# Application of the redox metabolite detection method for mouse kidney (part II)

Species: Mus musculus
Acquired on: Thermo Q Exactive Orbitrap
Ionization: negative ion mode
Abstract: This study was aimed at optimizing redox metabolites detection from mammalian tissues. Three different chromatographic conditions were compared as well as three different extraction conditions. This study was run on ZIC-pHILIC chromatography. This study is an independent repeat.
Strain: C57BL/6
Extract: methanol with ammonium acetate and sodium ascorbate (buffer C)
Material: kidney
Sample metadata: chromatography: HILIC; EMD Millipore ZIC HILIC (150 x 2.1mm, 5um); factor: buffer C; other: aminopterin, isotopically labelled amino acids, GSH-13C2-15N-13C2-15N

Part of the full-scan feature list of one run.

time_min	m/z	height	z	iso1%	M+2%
4.75	86.000	1.1e5	-	-	-
4.75	138.020	1.1e5	-	-	-
4.75	492.094	1.1e5	-	-	-
4.75	417.065	8.4e4	-	-	-
4.75	219.051	8.3e4	-	-	-
4.75	451.114	7.9e4	-	-	-
4.75	156.030	7.7e4	-	-	-
4.75	118.041	7.4e4	-	-	-
4.78	115.004	3.2e5	-	-	-
4.78	102.056	1.1e5	-	-	-
4.78	164.058	9.9e4	-	-	-
4.78	182.964	9.8e4	-	-	-
4.78	175.013	7.7e4	-	-	-
4.78	409.145	7.6e4	-	-	-
4.79	433.104	1.4e5	1	31	-
4.79	422.088	1.3e5	1	31	-
4.80	262.039	3.7e5	-	-	-
4.80	236.023	3.1e5	-	-	-
4.80	505.125	1.8e5	1	46	-
4.80	224.080	1.8e5	-	-	-
4.80	269.067	1.4e5	-	-	-
4.80	371.009	8.7e4	-	-	-
4.80	163.113	8.6e4	-	-	-
4.80	433.074	7.7e4	-	-	-
4.80	213.186	7.6e4	-	-	-
4.80	222.065	7.5e4	-	-	-
4.80	296.100	7.4e4	-	-	-
4.82	244.029	3.3e5	-	-	-
4.82	339.084	2.4e5	1	19	-
4.82	114.020	1.5e5	-	-	-
4.82	111.023	1.4e5	-	-	-
4.82	250.060	1.2e5	-	-	-
4.82	172.025	1.0e5	-	-	-
4.82	364.082	1.0e5	-	-	-
4.82	254.220	9.9e4	-	-	-
4.82	242.221	8.2e4	-	-	-
4.82	107.050	8.1e4	-	-	-
4.85	417.079	9.3e4	-	-	-
4.85	818.559	8.1e4	-	-	-
4.85	820.575	8.0e4	-	-	-
4.87	233.057	1.8e5	-	-	-
4.87	281.036	1.5e5	-	-	-
4.90	279.039	4.6e5	-	-	-
4.90	435.090	4.5e5	1	26	11
4.90	408.142	3.4e5	-	-	-
4.90	305.037	3.1e5	1	20	-
4.90	443.075	2.3e5	-	-	-
4.90	147.045	2.3e5	-	-	-
4.90	327.045	2.2e5	-	-	-
4.90	402.116	8.0e4	-	-	-
4.90	531.096	7.5e4	-	-	-
4.90	253.131	7.2e4	-	-	-
4.92	281.078	1.2e5	-	-	-
4.92	112.017	3.2e5	-	-	-
4.92	206.086	2.8e5	-	-	-
4.92	509.114	2.5e5	1	24	-
4.92	113.024	2.4e5	-	-	-
4.92	309.034	2.1e5	1	16	-
4.92	140.035	1.4e5	-	-	-
4.92	88.004	1.1e5	-	-	-
4.92	211.072	9.9e4	-	-	-
4.92	156.103	9.7e4	-	-	-
4.94	525.087	8.4e4	-	-	-
4.95	91.022	7.4e5	-	-	-
4.95	281.018	3.7e5	1	13	14
4.95	429.079	1.7e5	-	-	-
4.95	513.086	1.5e5	-	-	-
4.95	299.020	8.5e4	-	-	-
4.95	289.068	7.8e4	-	-	-
4.97	158.046	3.6e5	-	-	-
4.97	232.049	3.2e5	-	-	-
4.97	250.051	2.5e5	-	-	-
4.97	115.004	2.1e5	-	-	-
4.97	496.104	2.1e5	-	-	-
4.97	516.091	2.1e5	-	-	-
4.97	111.024	1.8e5	-	-	-
4.97	133.051	1.2e5	-	-	-
4.97	133.014	9.8e4	-	-	-
4.97	156.030	8.2e4	-	-	-
4.97	492.091	7.7e4	-	-	-
4.97	238.128	7.3e4	-	-	-
5.00	333.094	2.5e5	-	-	-
5.00	266.047	2.4e5	1	24	-
5.00	272.021	1.4e5	-	-	-
5.00	136.040	1.3e5	-	-	-
5.00	496.117	1.2e5	-	-	-
5.00	220.029	1.1e5	-	-	-
5.00	119.050	9.4e4	-	-	-
5.00	133.087	9.0e4	-	-	-
5.00	293.997	8.1e4	-	-	-
5.00	255.099	7.6e4	-	-	-
5.00	247.040	7.5e4	-	-	-
5.02	252.043	6.9e5	1	11	7
5.02	216.051	3.9e5	-	-	-
5.02	100.040	2.1e5	-	-	-
5.02	341.080	2.0e5	1	25	-
5.02	193.024	1.1e5	-	-	-
5.02	425.014	1.0e5	-	-	-
5.02	251.103	9.2e4	-	-	-
5.02	280.236	8.5e4	-	-	-
